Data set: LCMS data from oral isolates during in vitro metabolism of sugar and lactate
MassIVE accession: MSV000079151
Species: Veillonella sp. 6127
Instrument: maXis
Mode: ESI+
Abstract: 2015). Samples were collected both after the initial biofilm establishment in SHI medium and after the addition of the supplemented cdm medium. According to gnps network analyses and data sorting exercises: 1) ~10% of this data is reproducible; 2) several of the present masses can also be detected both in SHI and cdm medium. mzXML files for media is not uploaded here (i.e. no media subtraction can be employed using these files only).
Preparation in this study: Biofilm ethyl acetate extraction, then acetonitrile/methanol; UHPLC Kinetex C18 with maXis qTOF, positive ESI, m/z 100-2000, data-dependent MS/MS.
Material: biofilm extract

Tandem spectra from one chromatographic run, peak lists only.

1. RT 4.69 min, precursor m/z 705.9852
strong (>30%): 644.0071
medium (5-30%): 184.0760 213.0457 277.2076 341.2315 373.9497 378.8185 436.7336 439.6707 441.8852 444.7053 466.9344 489.8246 513.8307 513.9210 525.9465 533.9272 535.5288 540.0240 541.5605 547.5656 572.8069 573.8743 574.4847 582.0175 583.0118 602.0105 603.0367 622.0106 625.9914 640.6962 645.0152 645.0964 646.0218 649.3140 657.9811

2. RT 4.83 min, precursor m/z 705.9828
strong (>30%): 644.0090 705.9732
medium (5-30%): 321.0008 324.1248 341.9229 380.8043 408.9821 411.4530 426.9980 456.0070 487.8401 540.0240 566.9111 571.4359 573.0117 582.0175 585.8986 590.8660 594.0001 594.5192 600.4590 602.0284 611.3392 615.3956 623.0073 624.4487 630.4708 643.9091 645.0143 646.0025 647.0287 648.5230 650.9783 661.9209 666.5423 672.7584

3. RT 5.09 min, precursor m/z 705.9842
strong (>30%): 644.0089
medium (5-30%): 232.1275 309.1320 325.7177 328.9872 354.1264 363.8434 384.0620 389.8717 397.4888 399.9567 453.8427 464.8297 466.8915 475.9919 492.8510 506.8980 508.7817 515.2078 517.1068 548.4975 552.9531 553.9457 555.9429 563.4952 566.5512 574.9191 580.9954 599.8498 602.0230 623.7976 625.5236 645.0150 648.1381 668.0077 705.9890

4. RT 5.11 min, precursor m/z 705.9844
strong (>30%): 644.0101
medium (5-30%): 141.0844 212.1028 263.1263 292.1253 309.9549 337.1046 364.4207 375.0591 396.2242 396.8107 405.9131 453.9695 454.4912 456.8405 463.3249 467.0077 516.8624 518.0168 521.9742 536.8148 548.2319 551.0781 559.5573 570.8797 572.2262 593.9131 622.0034 622.0458 631.2659 631.4810 645.0148 645.7438 658.8475 703.5699 705.9778

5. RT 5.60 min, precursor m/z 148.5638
strong (>30%): 134.0953 135.1037
medium (5-30%): 91.0536 106.0044 110.0116 111.0473 120.0807 123.9918 146.9958
weak (<5%): 94.0615 107.0880 108.0789 119.0600 123.9762 124.0134 125.0155 125.9831 132.0051 132.0798 134.1617 136.1059 137.0455 137.1550 147.0345

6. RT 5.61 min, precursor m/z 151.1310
strong (>30%): 134.0958 135.1037
medium (5-30%): 108.0809 110.9761 120.0793 132.0057 136.1085 151.1302
weak (<5%): 90.9890 98.9588 105.0710 107.0715 110.0033 116.0627 118.0610 119.0708 122.0907 131.8923 132.0821 132.9596 137.1033

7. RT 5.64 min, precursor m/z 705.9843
strong (>30%): 644.0081 645.0140
medium (5-30%): 326.1778 395.9312 401.4787 412.4834 416.8928 416.9659 420.9254 435.3418 458.3009 479.9171 493.4743 508.9704 535.3495 541.8064 541.9407 556.7881 559.4728 563.5237 564.5255 566.9825 570.3427 580.3818 582.4116 602.0455 613.0237 622.0217 625.3397 644.3793 647.0289 650.8011 657.9693 686.2159 687.9269 705.9934

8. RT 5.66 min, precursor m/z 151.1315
strong (>30%): 134.0952 135.1037
medium (5-30%): 136.1067 151.1298
weak (<5%): 93.0547 96.0738 106.0648 107.0714 110.9698 111.0809 115.0580 115.8613 117.0727 120.0802 121.0925 122.0581 122.1020 128.9649 132.0021 132.0798 133.0698 135.8807 136.8918 137.0339 137.1084 137.9346 138.0913

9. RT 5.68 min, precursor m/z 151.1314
strong (>30%): 134.0956 135.1036
medium (5-30%): 120.0370 120.0816 130.0679 136.1071 151.1305
weak (<5%): 95.0796 106.0648 108.0723 110.9740 118.0610 132.0043 133.0055 133.9297 136.1542 137.9673 138.0866 148.1055 149.1172

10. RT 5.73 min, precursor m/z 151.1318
strong (>30%): 134.0958 135.1034
medium (5-30%): 120.0806 122.0970 136.1087 151.1305
weak (<5%): 91.0536 95.0700 96.8674 104.0068 105.0628 107.0468 107.0715 110.9718 118.0696 118.9644 121.0881 128.9784 132.0041 133.0881 136.1685 137.1270 137.1829 138.9555 148.1127 149.1147

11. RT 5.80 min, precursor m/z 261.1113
strong (>30%): 261.1103
medium (5-30%): 140.9120 147.0176 163.1034 164.9437 168.9605 176.9585 179.9601 200.9721 205.0355 207.0466 218.8806 220.9376 236.1199 238.9400 240.0043 243.1222 245.1528 246.9759 252.0656

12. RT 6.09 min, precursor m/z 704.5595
strong (>30%): 644.0070
medium (5-30%): 107.0839 196.9745 257.9769 345.9611 355.1873 361.0172 414.1180 414.9162 415.8857 430.0140 442.5175 471.9367 503.9408 519.9939 521.8926 522.1609 527.9799 563.5524 564.5381 576.8919 580.9861 601.8258 602.0216 613.1321 616.7991 622.0147 624.8671 626.1064 626.3754 634.2849 644.4753 645.0115 645.9869 648.4881 672.8984

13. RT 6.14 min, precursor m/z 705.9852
strong (>30%): 644.0080
medium (5-30%): 184.0686 209.1078 222.2174 294.2040 365.1469 393.3811 393.8703 401.2077 426.8750 449.9503 455.0814 462.9011 464.5682 496.9377 501.7451 508.5755 516.9668 521.4744 525.5043 540.9962 557.7983 561.7772 563.5441 581.9124 583.6083 610.9707 622.0275 642.8294 645.0195 646.0234 651.4106 658.0052 664.1609 669.7375 674.3757

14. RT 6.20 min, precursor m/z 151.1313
strong (>30%): 134.0957 135.1044
medium (5-30%): 120.0791 136.1048 151.1308
weak (<5%): 73.0988 94.0642 97.9183 106.0613 107.0685 108.0789 109.0515 110.0075 119.0752 121.0882 122.0625 123.0959 129.0644 130.9683 132.0026 133.0055 134.0542 134.8966 134.9405 137.1085 148.1023 149.1128

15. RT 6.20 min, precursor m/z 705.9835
strong (>30%): 644.0110
medium (5-30%): 245.1062 267.9878 278.9835 327.9524 368.8835 376.0351 446.3273 449.9167 450.8333 477.8874 496.5254 496.6008 498.9808 503.7981 506.7954 534.0291 539.1371 556.5208 563.5349 571.1941 583.9932 594.1707 601.0256 602.0372 619.1494 625.1659 634.9571 643.9402 645.0271 646.0229 664.1663 665.7727 687.0142 703.3647 703.5759

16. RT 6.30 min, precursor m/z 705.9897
strong (>30%): 644.0104
medium (5-30%): 336.0095 349.0107 365.1390 367.4476 384.8271 392.9156 394.0842 419.9339 440.3141 455.9821 478.9316 480.4576 490.8652 519.9850 530.8925 535.9394 538.1070 565.5431 571.9362 581.9317 582.0085 583.8008 605.5227 606.9437 611.3251 614.8880 630.3516 635.0422 642.9961 644.0866 645.0033 646.0213 662.8641 690.0220 705.9908

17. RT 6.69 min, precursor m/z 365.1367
strong (>30%): 365.1349
medium (5-30%): 98.9588 115.9577 119.0448 158.9190 160.9224 169.9811 173.1038 174.8758 179.0056 186.9386 231.0344 252.9369 260.8779 265.1448 283.8947 299.0507 307.1932 311.2528 321.9932 323.9388 323.9675 324.0893 326.9043 326.9655 327.2282 330.0098 331.1786 331.9578 333.7841 338.8903 341.2207 342.2951 348.2897 359.2534 363.1645

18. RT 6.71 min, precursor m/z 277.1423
strong (>30%): 277.1394
medium (5-30%): 97.9911 101.9469 115.0338 121.0291 133.1019 140.9191 157.0978 180.9574 185.9332 192.9398 194.0084 194.9333 195.9119 197.0864 201.0422 207.0324 210.9481 211.9871 212.9357 222.0099 230.9588 234.8952 236.8821 246.9917 251.0871 256.0276 257.0094 257.8748 259.1772 272.0953 275.1560 275.2101

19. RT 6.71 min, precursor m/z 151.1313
strong (>30%): 134.0963 135.1045
medium (5-30%): 120.0795 132.0034 136.1071 151.1302
weak (<5%): 83.0507 107.0703 110.9736 115.0573 118.0632 118.9211 119.0752 121.0882 122.0163 122.0625 122.0836 122.0980 123.0981 124.0694 134.9400 136.0609 137.1120 146.0299 148.9739

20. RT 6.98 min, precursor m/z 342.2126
strong (>30%): 240.2315
medium (5-30%): 101.9670 107.9652 128.0084 130.0793 163.0730 183.1755 184.9413 186.9142 197.9871 204.9900 205.0441 215.0405 231.8853 241.2402 241.8981 253.8953 256.9073 259.0843 260.9038 262.9232 263.9666 264.1995 265.1125 267.8740 293.9311 301.0745 313.2117 315.7104 317.1335 317.8747 319.0538 326.8577 332.2372 338.9857
weak (<5%): 245.1810

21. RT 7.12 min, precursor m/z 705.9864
strong (>30%): 644.0051 645.0080
medium (5-30%): 185.0740 277.1781 373.1962 379.1017 385.4208 395.8522 455.9778 463.2653 482.7593 508.8495 527.8338 531.1264 555.8965 558.2969 561.3340 563.5473 563.8453 564.5450 568.8800 573.0601 581.1639 582.9597 584.0317 585.9474 602.0281 604.2501 605.9293 646.0175 651.9850 652.4017 659.0779 669.7687 690.0116 705.9822

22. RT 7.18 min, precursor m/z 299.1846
strong (>30%): 299.1832
medium (5-30%): 151.0091 176.9717 181.9707 185.8681 215.1806 224.0636 253.9079 257.2440 258.0633
weak (<5%): 73.0392 130.1088 134.9382 139.1128 181.0832 214.9162 223.1322 232.9289 241.2268 241.8949 247.0886 250.9420 257.0795 260.0589 260.1327 261.0869 270.8823 273.1110 283.2025 287.0488 297.0099

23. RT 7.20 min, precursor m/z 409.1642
strong (>30%): 409.1608
medium (5-30%): 205.9769 286.8767 358.0096
weak (<5%): 110.9739 112.8541 160.9880 162.0047 165.9728 173.1300 173.9873 246.9134 249.8208 254.0887 257.9545 269.2104 303.8432 310.9298 323.2243 325.9657 327.9125 329.1931 330.9757 334.0314 344.1311 355.2135 359.2409 360.2461 363.1682 368.8565 371.9207 378.1334 384.4366 387.1573 391.3508 398.1797

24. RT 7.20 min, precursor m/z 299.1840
strong (>30%): 299.1814
medium (5-30%): 147.1093 158.9265 165.0894 186.9277 192.1664 214.9149 225.9413 229.0724 237.1853 239.0740 239.2346 250.9829 254.1140 256.1262 257.1560 257.2507 259.1193 264.2478 276.9427 281.0815
weak (<5%): 146.9910 257.9161

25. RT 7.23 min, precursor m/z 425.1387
strong (>30%): 425.1389
medium (5-30%): 98.9806 132.9871 197.9477 200.9156 205.1124 232.9227 234.9348 236.9616 241.8887 274.9294 293.0036 308.1357 311.2000 313.2078 313.3031 332.2246 347.1762 358.0021 358.1565 360.0837 374.3118 378.4198 381.0959 392.9903 404.2229
weak (<5%): 295.1982 323.2263 360.8697 396.4144 402.2207

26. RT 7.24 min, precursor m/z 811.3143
strong (>30%): 425.1376 426.1384
medium (5-30%): 184.0680 188.0586 270.9805 409.1514 409.1796 427.1292 428.1299 447.0589 541.0099 541.1395 548.0876 555.9337 578.8006 594.5051 640.0972 672.1499 772.0048
weak (<5%): 374.0423 377.9747 414.9121 421.9426 422.6543 425.2481 441.9525 503.9184 546.9234 565.8410 642.0978 647.8597 662.6896 686.2419 709.0603 785.7849 789.0184

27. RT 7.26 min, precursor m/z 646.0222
strong (>30%): 644.0109
weak (<5%): 136.0061 137.0572 144.0788 154.0520 231.0495 250.9452 257.1274 263.1427 289.8678 299.1334 332.9085 335.0435 343.1389 371.0348 409.1658 442.9490 446.8992 455.8801 456.0373 473.8844 493.7089 511.8077 525.8558 542.4739 543.0396 544.1254 547.1937 551.3448 555.5493 557.0889 567.9832 589.2617 622.8739 638.5326 644.1725

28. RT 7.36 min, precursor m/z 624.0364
strong (>30%): 622.0287
medium (5-30%): 393.9693 455.9849 477.9900 540.0046 558.0155
weak (<5%): 212.9131 229.9199 245.9342 248.9123 248.9781 268.9895 274.9374 287.9448 289.9411 291.9392 292.9252 309.9504 329.9544 331.9522 332.9467 333.9458 351.9589 352.9440 371.9643 373.9616 395.9644 398.9645 413.9761 415.9723 475.9907 478.9746 541.0085 621.4183 622.4357 624.0306

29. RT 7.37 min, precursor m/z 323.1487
strong (>30%): 323.1456
medium (5-30%): 107.9692 158.9240 161.0941 172.9703 187.1482 200.0900 200.9637 206.9550 211.1446 232.9258 240.0043 251.1281 256.9104 256.9678 259.8760 260.0782 263.1329 277.1018 278.9767 279.9749 280.0981 280.9114 283.1674 285.2798 293.9139 298.9234 299.0851 303.2850 306.0362 308.0344 312.1066 318.1230 321.1759
weak (<5%): 215.7502 281.1349

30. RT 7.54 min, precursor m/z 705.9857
strong (>30%): 644.0081
medium (5-30%): 306.9980 341.1657 366.8413 420.4438 427.9819 445.3145 477.5001 489.8824 517.9991 526.8420 563.5516 564.5354 574.8909 582.0325 602.0212 610.9708 615.9247 623.8726 629.0232 636.9846 637.8137 643.2181 644.7737 645.0124 646.0154 648.1133 648.3160 648.5593 657.7449 657.9390 659.3895 663.0076 669.4235 702.5203 705.9847

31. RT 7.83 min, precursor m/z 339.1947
strong (>30%): 339.1905
medium (5-30%): 112.1217 140.1146 151.1485 191.9431 227.0646 229.1073 238.9326 247.1186 248.9410 254.2472 256.0149 257.1051 260.9616 263.1168 274.1249 275.1245 285.2679 293.1230 294.9727 295.1944 297.1231 302.2185 303.2304 305.0275 311.1230 314.2021 317.3426 317.9378 319.1319 329.1572 331.2076 334.0788 337.0998 337.1889 337.2271

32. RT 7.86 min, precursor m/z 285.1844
strong (>30%): 285.1838
medium (5-30%): 107.0860 114.9185 117.0899 118.9232 144.8897 167.0257 167.9736 173.1536 191.9845 195.1688 197.9310 198.9375 204.0905 207.0552 207.1383 211.1446 211.9030 220.9643 221.1862 224.9105 225.0926 226.9028 227.1816 230.9497 241.0692 244.1909 245.1279 246.9322 247.1168 250.1860 255.2925 263.1426 267.1773 269.9463 283.1708

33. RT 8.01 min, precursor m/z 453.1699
strong (>30%): 453.1652
medium (5-30%): 134.0727 177.0248 195.9677 196.9775 210.7863 210.9510 217.9719 234.0025 234.1029 239.1389 249.9847 259.1580 264.9635 271.0102 272.8645 284.2001 292.1018 300.9778 306.1374 311.8431 357.2459 360.9796 370.8394 377.0007 382.9166 385.9564 387.6591 404.6715 410.2475 410.8080 413.3856 415.7723 435.3048 446.8195 451.2138

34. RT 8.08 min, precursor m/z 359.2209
strong (>30%): 359.2181
medium (5-30%): 121.0269 318.2119 338.0264 357.1998
weak (<5%): 133.0604 150.1275 154.1558 156.9510 187.0748 202.9516 211.0753 212.0016 217.9101 219.9508 220.9318 235.0966 239.1019 259.1259 282.1003 299.8257 305.9633 310.9089 320.9442 326.8864 327.8407 328.8432 331.2005 339.1323 355.9605

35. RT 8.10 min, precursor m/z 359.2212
strong (>30%): 359.2199
medium (5-30%): 150.0617 180.9199 185.9930 205.0812 220.8993 222.9450 227.0167 241.0940 243.1378 246.9292 252.1100 255.1241 279.2329 295.9477 299.1197 299.1644 301.1771 302.1805 303.1500 311.1020 317.1654 318.9969 331.2114 340.8938 355.0412 357.2043
weak (<5%): 158.9241 235.8938 267.9490 310.9932 313.2082 317.1335 322.9869 330.2631 356.7758

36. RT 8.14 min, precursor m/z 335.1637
strong (>30%): 335.1615
medium (5-30%): 131.0048 132.9688 160.9250 172.1208 184.9468 185.1282 201.1359 221.0266 229.1086 234.9350 235.9030 242.1582 242.9114 243.2186 252.9006 253.8383 256.8819 268.0565 269.1492 276.0759 276.9628 277.1119 285.9911 289.9662 295.0240 301.1021 301.2161 313.1096 313.9134 315.0778 315.1964 317.2199 318.8762 319.9574 333.1977

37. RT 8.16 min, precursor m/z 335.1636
strong (>30%): 335.1633
medium (5-30%): 103.0531 121.1102 134.9984 147.1191 148.1226 185.0551 186.9225 187.1075 189.0043 191.1390 193.9974 199.1482 216.1804 217.1559 236.0834 240.1926 257.1914 265.1904 274.9396 282.2040 283.0037 293.0482 296.0403 299.2073 299.9741 302.0596 305.9704 313.2048 315.2064 317.2064 319.2246 320.2460 333.1049 333.2393 333.2793

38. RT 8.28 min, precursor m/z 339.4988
strong (>30%): 109.0619 123.1158 135.1186 135.9318 165.9729 167.1236 167.9247 177.0883 179.9148 184.9197 185.1309 191.1747 211.0690 222.9420 230.9649 232.0975 236.9434 276.9131 276.9562 278.0635 291.9793 292.9800 295.0206 295.1881 297.0135 299.1851 301.1781 303.2332 313.1976 315.2403 323.2552 331.0919 331.2150 337.1052 337.1775
medium (5-30%): 257.1115

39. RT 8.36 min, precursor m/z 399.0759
strong (>30%): 105.0332 149.0598 160.9924 178.9991 197.0110 399.0719
medium (5-30%): 179.9709 180.0040 191.9625 215.0240 228.9037 267.0539 273.0288 287.2377 322.3255 328.9695 334.1007 337.1037 338.0995 341.0187 348.7357 353.0602 366.9901 368.0736 369.0173 371.0839 372.0706 374.8051 374.9729 377.0122 377.9894 379.0049 389.0899 395.9829 396.3236 397.2711

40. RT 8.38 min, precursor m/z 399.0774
strong (>30%): 399.0735
medium (5-30%): 105.0323 106.0403 116.9693 136.9267 146.9404 149.0603 150.0617 160.9902 162.9891 179.0024 184.0060 197.0118 199.9803 210.9336 242.2139 249.0437 258.9433 264.9537 267.0528 285.0667 334.0934 337.1155 338.9783 352.9330 358.0437 359.9857 369.0146 369.9889 375.0400 378.0059
weak (<5%): 127.1093 232.9350 278.0435 313.9165 360.1940
